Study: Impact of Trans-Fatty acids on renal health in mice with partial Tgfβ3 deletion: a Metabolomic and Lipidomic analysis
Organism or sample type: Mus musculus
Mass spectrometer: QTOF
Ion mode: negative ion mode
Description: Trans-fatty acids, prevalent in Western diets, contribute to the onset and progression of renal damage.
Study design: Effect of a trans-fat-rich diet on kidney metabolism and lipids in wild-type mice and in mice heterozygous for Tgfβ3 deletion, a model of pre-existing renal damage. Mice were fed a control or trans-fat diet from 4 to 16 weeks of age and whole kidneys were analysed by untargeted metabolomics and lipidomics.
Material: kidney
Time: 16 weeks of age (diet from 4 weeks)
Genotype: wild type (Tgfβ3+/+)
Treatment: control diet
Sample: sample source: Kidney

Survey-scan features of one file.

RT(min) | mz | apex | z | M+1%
0.84 | 266.091 | 9.9e2 | - | -
0.85 | 340.997 | 2.1e3 | - | -
0.85 | 279.125 | 1.7e3 | - | -
0.85 | 299.027 | 1.5e3 | - | -
0.85 | 548.263 | 1.3e3 | - | -
0.85 | 188.949 | 1.3e3 | - | -
0.85 | 225.112 | 1.2e3 | - | -
0.85 | 572.262 | 1.2e3 | - | -
0.85 | 546.248 | 1.2e3 | - | -
0.85 | 370.089 | 1.2e3 | - | -
0.85 | 176.979 | 1.1e3 | - | -
0.85 | 485.232 | 1.1e3 | - | -
0.85 | 99.082 | 1.1e3 | - | -
0.85 | 369.229 | 1.1e3 | - | -
0.85 | 225.055 | 1.0e3 | - | -
0.87 | 230.986 | 3.3e3 | - | -
0.87 | 134.865 | 3.0e3 | - | -
0.87 | 128.959 | 2.1e3 | - | -
0.87 | 401.019 | 1.8e3 | - | -
0.87 | 342.005 | 1.5e3 | - | -
0.87 | 255.067 | 1.2e3 | - | -
0.87 | 137.026 | 1.0e3 | - | -
0.87 | 223.098 | 1.0e3 | - | -
0.87 | 267.968 | 1.0e3 | - | -
0.89 | 197.061 | 3.1e3 | - | -
0.89 | 280.983 | 2.8e3 | - | -
0.89 | 215.052 | 2.6e3 | - | -
0.89 | 151.039 | 1.8e3 | - | -
0.89 | 329.233 | 1.6e3 | - | -
0.89 | 311.086 | 1.6e3 | - | -
0.89 | 281.140 | 1.5e3 | - | -
0.89 | 469.243 | 1.3e3 | - | -
0.89 | 136.863 | 1.3e3 | - | -
0.89 | 402.026 | 1.2e3 | - | -
0.89 | 471.259 | 1.1e3 | - | -
0.89 | 323.034 | 1.1e3 | - | -
0.89 | 207.103 | 1.0e3 | - | -
0.89 | 313.166 | 9.8e2 | - | -
0.90 | 209.085 | 3.2e3 | - | -
0.90 | 322.044 | 2.4e3 | - | -
